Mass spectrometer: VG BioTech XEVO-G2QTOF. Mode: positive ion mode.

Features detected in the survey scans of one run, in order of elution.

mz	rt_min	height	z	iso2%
332.132	0.97	3.4e2	-	-
414.052	0.97	2.9e2	-	-
175.021	0.97	2.9e2	-	-
162.075	0.97	2.3e2	-	-
123.055	0.97	1.3e2	-	-
256.129	0.99	5.6e2	-	-
837.127	0.99	5.5e2	-	-
664.115	0.99	5.1e2	-	-
174.077	0.99	4.6e2	-	-
613.158	0.99	2.8e2	-	-
265.018	0.99	2.3e2	-	-
605.018	0.99	2.0e2	-	-
289.052	0.99	1.6e2	-	-
517.007	1.01	4.4e2	-	-
300.050	1.01	3.8e2	-	-
277.034	1.03	5.1e2	-	-
531.066	1.03	2.1e2	-	-
143.034	1.03	2.0e2	-	-
174.886	1.03	1.3e2	-	-
405.008	1.06	2.2e2	-	-
368.001	1.07	2.3e2	-	-
230.992	1.07	4.9e2	-	-
189.039	1.07	4.5e2	-	-
140.993	1.07	1.6e2	-	-
128.951	1.07	1.5e2	-	-
172.059	1.08	3.9e2	-	-
495.011	1.08	2.5e2	-	-
231.968	1.08	2.2e2	-	-
177.958	1.08	1.4e2	-	-
145.050	1.09	1.9e2	-	-
150.075	1.10	3.1e2	-	-
286.915	1.10	2.9e2	-	-
405.012	1.10	1.9e2	-	-
173.058	1.10	1.5e2	-	-
89.024	1.10	3.1e2	-	-
177.954	1.10	2.0e2	-	-
173.055	1.10	1.6e2	-	-
101.022	1.11	2.7e2	-	-
262.092	1.12	2.3e2	-	-
344.097	1.12	1.9e2	-	-
369.011	1.12	1.5e2	-	-
150.078	1.13	3.3e2	-	-
335.078	1.13	2.2e2	-	-
100.039	1.13	1.6e2	-	-
172.063	1.14	2.8e2	-	-
344.088	1.14	2.6e2	-	-
363.973	1.14	3.4e2	-	-
142.126	1.14	3.1e2	-	-
84.043	1.14	1.7e2	-	-
114.970	1.14	1.3e2	-	-
229.976	1.15	2.5e2	-	-
142.084	1.15	2.1e2	-	-
131.034	1.16	2.7e2	-	-
113.023	1.16	2.4e2	-	-
158.959	1.19	2.6e2	-	-
460.204	1.19	2.0e2	-	-
104.053	1.19	1.4e2	-	-
188.092	1.20	3.9e2	-	-
187.004	1.20	1.5e2	-	-
72.081	1.20	4.7e2	-	-
124.038	1.20	1.5e2	-	-
202.952	1.21	5.4e2	-	-
130.966	1.21	3.6e2	-	-
174.075	1.21	3.6e2	-	-
162.074	1.21	2.9e2	-	-
128.949	1.21	2.4e2	-	-
133.032	1.22	3.2e2	-	-
98.982	1.23	2.8e2	-	-
130.086	1.23	2.0e2	-	-
307.086	1.23	1.9e2	2	-
438.988	1.24	2.9e2	-	-
130.046	1.24	2.4e2	-	-
215.138	1.25	2.8e2	-	-
219.098	1.25	1.8e2	-	-
130.081	1.25	1.4e2	-	-
130.090	1.26	1.3e2	-	-
291.952	1.26	1.3e2	-	-
277.032	1.27	5.7e2	-	-
438.980	1.27	4.9e2	-	-
68.997	1.27	1.4e2	-	-
337.089	1.28	5.0e2	-	-
160.057	1.28	3.3e2	-	-
172.062	1.28	2.3e2	-	-
335.979	1.28	1.6e2	-	-
223.065	1.28	1.6e2	-	-
160.062	1.28	3.3e2	-	-
140.004	1.28	2.7e2	-	-
193.034	1.28	2.1e2	-	-
544.071	1.28	1.6e2	-	-
70.065	1.29	2.8e2	-	-
130.021	1.29	2.7e2	-	-
240.109	1.29	2.3e2	-	-
177.039	1.29	2.0e2	-	-
307.075	1.29	2.0e2	-	-
523.169	1.30	2.1e2	-	-
98.986	1.30	1.6e2	-	-
300.048	1.34	5.8e2	-	-
226.073	1.34	3.4e2	-	-
142.123	1.34	1.7e2	-	-
335.075	1.35	5.7e2	-	-
82.028	1.35	4.3e2	-	-
100.038	1.35	3.2e2	-	-
442.150	1.35	2.7e2	-	-
145.049	1.35	1.5e2	-	-
172.095	1.35	1.4e2	-	-
104.050	1.37	1.9e2	-	-
413.156	1.37	1.8e2	-	-
231.102	1.37	1.6e2	-	-
382.014	1.37	1.4e2	-	-
287.983	1.37	1.4e2	-	-
290.078	1.38	3.5e2	-	-
130.046	1.38	2.9e2	-	-
287.978	1.38	1.9e2	-	-
144.012	1.38	1.5e2	-	-
172.977	1.38	1.4e2	-	-
569.174	1.38	1.3e2	-	-
231.095	1.39	3.2e2	-	-
245.057	1.39	2.3e2	-	-
223.060	1.39	1.3e2	-	-
346.050	1.41	3.1e2	-	-
571.185	1.41	3.1e2	-	-
291.063	1.41	2.4e2	-	-
571.198	1.41	1.9e2	-	-
201.951	1.41	1.6e2	-	-
615.179	1.41	1.5e2	-	-
340.081	1.42	2.9e2	-	-
201.955	1.42	2.7e2	-	-
482.103	1.42	1.5e2	-	-
271.087	1.42	1.3e2	-	-
235.000	1.43	2.5e2	-	-
427.014	1.43	1.7e2	-	-
116.070	1.46	2.7e2	-	-
102.054	1.46	2.2e2	-	-
303.063	1.46	2.1e2	-	-
426.010	1.46	2.0e2	-	-
154.087	1.46	1.5e2	-	-
206.008	1.46	1.4e2	-	-
335.941	1.47	5.3e2	-	-
148.062	1.47	3.7e2	-	-
438.987	1.47	3.1e2	-	-
137.060	1.47	2.4e2	-	-
337.093	1.47	2.2e2	-	-
410.018	1.47	1.8e2	-	-
127.037	1.49	3.1e2	-	-
140.004	1.49	3.0e2	-	-
162.076	1.49	1.9e2	-	-
291.952	1.50	2.6e2	-	-
212.008	1.50	1.5e2	-	-
310.092	1.51	1.7e2	-	-
394.974	1.51	1.5e2	-	-
336.953	1.51	1.3e2	-	-
130.021	1.52	3.5e2	-	-
262.996	1.52	2.5e2	-	-
158.002	1.52	2.4e2	-	-
282.120	1.52	1.5e2	-	-
289.981	1.52	1.4e2	-	-
264.958	1.52	1.4e2	-	-
664.125	1.53	2.2e2	-	-
440.982	1.53	1.5e2	-	-
335.945	1.54	4.6e2	-	-
332.564	1.55	1.7e2	-	-
242.982	1.55	1.4e2	-	-
130.968	1.56	2.2e2	-	-
187.004	1.56	1.3e2	-	-
170.080	1.57	1.3e2	-	-
287.979	1.60	1.3e2	-	-
123.054	1.60	2.9e2	-	-
188.092	1.60	5.0e2	-	-
98.983	1.60	2.4e2	-	-
309.099	1.60	2.3e2	-	-
145.046	1.60	1.3e2	-	-
158.000	1.61	3.2e2	-	-
142.124	1.61	3.1e2	-	-
256.126	1.61	3.5e2	-	-
136.073	1.61	1.4e2	-	-
120.063	1.61	1.3e2	-	-
102.051	1.62	1.5e2	-	-
335.939	1.62	2.1e2	-	-
175.022	1.63	1.8e2	-	-
179.046	1.63	1.9e2	-	-
145.050	1.63	1.7e2	-	-
235.005	1.64	1.5e2	-	-
184.981	1.64	1.3e2	-	-
130.966	1.64	3.6e2	-	-
309.094	1.64	2.0e2	-	-
106.991	1.64	1.7e2	-	-
277.031	1.64	1.5e2	-	-
393.983	1.64	1.4e2	-	-
241.153	1.65	1.4e2	-	-
172.059	1.65	1.9e2	-	-
143.960	1.65	1.4e2	-	-
174.077	1.65	1.3e2	-	-
182.986	1.65	1.9e2	-	-
145.953	1.65	1.4e2	-	-
120.065	1.66	1.8e2	-	-
175.025	1.66	1.8e2	-	-
233.062	1.66	1.3e2	-	-
230.989	1.66	1.7e2	-	-
184.987	1.66	1.5e2	-	-
142.122	1.66	5.3e2	-	-
123.052	1.66	1.8e2	-	-
277.074	1.66	1.4e2	-	-
201.949	1.66	1.9e2	-	-
287.983	1.66	1.7e2	-	-
114.973	1.67	1.3e2	-	-
102.013	1.67	1.8e2	-	-
381.082	1.67	4.2e2	-	-
140.993	1.67	1.4e2	-	-
148.059	1.68	2.8e2	-	-
114.055	1.68	1.6e2	-	-
235.003	1.68	1.4e2	-	-
127.035	1.68	1.6e2	-	-
184.984	1.68	1.3e2	-	-
344.081	1.68	2.3e2	-	-
130.053	1.68	1.8e2	-	-
179.052	1.68	1.5e2	-	-
158.003	1.69	5.4e2	-	-
113.963	1.69	1.9e2	-	-
147.027	1.69	2.8e2	-	-
344.095	1.69	3.6e2	-	-
145.049	1.69	1.4e2	-	-
202.951	1.69	4.7e2	-	-
96.961	1.69	1.4e2	-	-
128.950	1.70	4.4e2	-	-
130.966	1.70	4.0e2	-	-
130.007	1.70	3.1e2	-	-
127.038	1.70	2.2e2	-	-
263.952	1.70	1.6e2	-	-
123.045	1.70	1.4e2	-	-
201.958	1.70	1.7e2	-	-
309.096	1.70	2.8e2	-	-
335.941	1.70	2.0e2	-	-
166.085	1.71	1.4e2	-	-
116.069	1.71	2.3e2	-	-
127.035	1.71	1.8e2	-	-
147.028	1.71	2.5e2	-	-
143.959	1.71	2.1e2	-	-
183.084	1.71	1.4e2	-	-
182.967	1.71	1.4e2	-	-
381.079	1.72	4.5e2	-	-
307.089	1.72	1.8e2	-	-
114.970	1.72	1.4e2	-	-
143.039	1.72	1.3e2	-	-
229.156	1.73	3.2e2	-	-
261.941	1.73	2.2e2	-	-
188.996	1.74	2.5e2	-	-
179.047	1.74	2.4e2	-	-
309.086	1.74	1.3e2	-	-
381.083	1.74	3.5e2	-	-
292.024	1.74	1.9e2	-	-
228.120	1.75	3.8e2	-	-
319.985	1.75	1.4e2	-	-
277.067	1.76	5.1e2	-	-
289.970	1.76	2.7e2	-	-
102.012	1.76	1.9e2	-	-
130.962	1.76	1.8e2	-	-
321.095	1.79	2.0e2	-	-
123.041	1.79	1.8e2	-	-
213.976	1.79	1.6e2	-	-
147.044	1.79	1.4e2	-	-
166.070	1.80	5.9e2	1	-
221.094	1.80	5.6e2	-	-
130.086	1.80	3.1e2	-	-
175.088	1.80	2.0e2	-	-
170.044	1.81	3.9e2	-	-
484.113	1.81	2.8e2	-	-
613.156	1.81	2.3e2	-	-
328.125	1.82	1.8e2	-	-
420.222	1.82	1.6e2	-	-
366.127	1.83	1.6e2	-	-
143.032	1.83	1.5e2	-	-
305.065	1.83	1.4e2	-	-
122.064	1.83	1.4e2	-	-
322.102	1.83	1.3e2	-	-
336.050	1.83	1.3e2	-	-
318.118	1.83	1.8e2	-	-
309.102	1.83	1.3e2	-	-
102.055	1.84	1.3e2	-	-
182.985	1.85	2.6e2	-	-
275.568	1.86	1.4e2	-	-
269.111	1.86	5.4e2	-	-
116.070	1.86	1.9e2	-	-
137.061	1.86	1.6e2	-	-
405.093	1.86	1.4e2	-	-
259.079	1.87	2.8e2	-	-
202.947	1.87	2.5e2	-	-
260.110	1.87	1.9e2	-	-
98.059	1.87	1.6e2	-	-
143.043	1.87	1.3e2	-	-
181.050	1.88	5.4e2	-	-
176.038	1.88	4.4e2	-	-
269.101	1.88	4.4e2	-	-
237.089	1.88	1.8e2	-	-
111.019	1.88	1.4e2	-	-
212.095	1.89	2.8e2	-	-
153.057	1.89	2.2e2	-	-
139.002	1.89	2.2e2	-	-
127.038	1.89	1.8e2	-	-
113.964	1.89	1.7e2	-	-
157.012	1.89	1.6e2	-	-
335.076	1.90	1.5e2	-	-
137.047	1.90	1.4e2	-	-
259.070	1.90	3.4e2	-	-
152.053	1.93	5.7e2	-	-
143.033	1.93	3.1e2	-	-
152.056	1.93	5.9e2	-	-
200.164	1.93	2.0e2	-	-
147.932	1.93	1.5e2	-	-
127.042	1.94	1.7e2	-	-
356.106	1.94	2.6e2	-	-
200.124	1.94	2.5e2	-	-
299.066	1.94	2.5e2	-	-
171.991	1.94	1.4e2	-	-
147.068	1.95	3.0e2	-	-
171.066	1.95	2.4e2	-	-
178.086	1.95	1.8e2	-	-
138.055	1.95	1.7e2	-	-
125.022	1.95	1.6e2	-	-
605.247	1.95	1.5e2	-	-
229.155	1.96	5.0e2	-	-
356.115	1.96	2.1e2	-	-
184.062	1.97	3.2e2	-	-
116.051	1.97	1.8e2	-	-
176.031	1.97	1.7e2	-	-
327.109	1.97	1.5e2	-	-
167.056	1.97	1.3e2	-	-
140.109	1.97	4.5e2	-	-
426.023	1.97	3.7e2	-	-
291.084	1.98	2.7e2	-	-
396.164	1.98	2.6e2	-	-
138.090	1.98	1.9e2	-	-
128.952	1.98	1.9e2	-	-
183.067	1.98	1.5e2	-	-
197.080	1.99	3.3e2	-	-
165.057	1.99	2.5e2	-	-
121.064	1.99	1.9e2	-	-
415.098	1.99	1.8e2	-	-
183.059	1.99	1.6e2	-	-
202.952	2.00	3.7e2	-	-
137.059	2.00	2.3e2	-	-
123.044	2.00	1.4e2	-	-
200.128	2.00	2.8e2	-	-
147.063	2.00	2.5e2	-	-
396.156	2.00	1.6e2	-	-
396.173	2.00	1.5e2	-	-
410.158	2.01	5.0e2	-	-
307.584	2.01	1.6e2	-	-
111.984	2.01	1.5e2	-	-
222.091	2.01	1.4e2	-	-
138.093	2.01	1.4e2	-	-
498.010	2.01	1.3e2	-	-
410.162	2.02	4.8e2	-	-
337.096	2.02	4.8e2	-	-
175.087	2.02	4.3e2	-	-
139.040	2.02	3.9e2	-	-
165.054	2.02	2.7e2	-	-
130.051	2.02	2.4e2	-	-
259.076	2.02	2.3e2	-	-
412.065	2.02	2.0e2	-	-
128.948	2.02	1.8e2	-	-
409.048	2.02	1.7e2	-	-
157.048	2.03	3.8e2	-	-
467.044	2.03	2.5e2	-	-
292.052	2.03	1.8e2	-	-
197.083	2.03	1.6e2	-	-
314.088	2.03	1.6e2	-	-
605.237	2.03	4.9e2	-	-
147.067	2.03	3.4e2	-	-
148.059	2.03	3.1e2	-	-
175.082	2.03	3.0e2	-	-
371.141	2.03	2.3e2	-	-
111.042	2.03	2.2e2	-	-
209.089	2.03	2.1e2	-	-
305.061	2.04	4.6e2	-	-
258.099	2.04	1.7e2	-	-
320.020	2.04	1.6e2	-	-
432.222	2.07	5.5e2	-	-
158.003	2.07	4.0e2	-	-
153.048	2.07	3.1e2	-	-
127.038	2.07	2.8e2	-	-
129.056	2.07	2.7e2	-	-
85.027	2.07	2.5e2	-	-
183.111	2.07	1.8e2	-	-
690.155	2.07	1.6e2	-	-
97.027	2.07	1.4e2	-	-
166.086	2.08	3.3e2	-	-
163.059	2.08	2.1e2	-	-
116.070	2.08	1.8e2	-	-
310.057	2.08	1.5e2	-	-
85.030	2.09	2.2e2	-	-
120.079	2.09	1.9e2	-	-
166.072	2.09	4.1e2	-	-
298.111	2.09	2.2e2	-	-
195.113	2.09	1.4e2	-	-
343.139	2.10	3.0e2	-	-
169.977	2.10	1.9e2	-	-
310.185	2.10	2.7e2	-	-
251.136	2.10	2.6e2	-	-
286.134	2.10	1.5e2	-	-
153.051	2.10	1.3e2	-	-
